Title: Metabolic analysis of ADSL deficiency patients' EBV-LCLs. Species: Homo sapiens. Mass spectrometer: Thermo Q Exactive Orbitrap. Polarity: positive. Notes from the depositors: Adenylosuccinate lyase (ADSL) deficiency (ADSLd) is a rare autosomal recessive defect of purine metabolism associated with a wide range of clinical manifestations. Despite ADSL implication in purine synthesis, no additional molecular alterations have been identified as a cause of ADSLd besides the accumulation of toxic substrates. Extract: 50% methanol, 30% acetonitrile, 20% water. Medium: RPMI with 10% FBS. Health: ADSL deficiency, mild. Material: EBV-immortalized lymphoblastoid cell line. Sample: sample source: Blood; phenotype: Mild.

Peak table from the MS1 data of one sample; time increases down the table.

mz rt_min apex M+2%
290.161 7.51 1.3e5 -
231.143 7.51 1.2e5 -
232.128 7.51 1.2e5 -
81.045 7.53 9.2e5 -
123.078 7.53 6.3e5 -
95.060 7.53 5.7e5 -
215.125 7.53 4.2e5 -
273.167 7.53 3.5e5 -
354.285 7.53 2.0e5 -
253.180 7.53 1.9e5 -
114.055 7.53 1.7e5 -
237.170 7.53 1.5e5 -
237.108 7.53 1.1e5 -
103.039 7.55 2.4e5 -
144.066 7.55 1.7e5 -
206.140 7.55 1.4e5 -
140.071 7.55 1.3e5 -
120.102 7.55 1.2e5 -
123.092 7.57 2.6e5 -
202.180 7.57 2.0e5 -
89.071 7.57 1.5e5 -
296.918 7.57 1.3e5 -
100.039 7.57 1.2e5 -
139.016 7.57 9.6e4 -
102.091 7.59 5.2e5 -
89.079 7.61 1.2e5 -
162.058 7.64 3.0e5 -
170.118 7.64 1.2e5 -
180.159 7.64 1.2e5 -
242.158 7.64 1.1e5 -
212.033 7.64 1.1e5 -
162.134 7.66 9.0e5 -
162.122 7.66 6.0e5 -
162.089 7.66 2.3e5 -
146.111 7.66 2.1e5 -
172.152 7.66 8.7e4 -
162.172 7.68 2.2e5 -
165.120 7.68 1.3e5 -
239.089 7.68 1.2e5 -
79.029 7.68 9.6e4 -
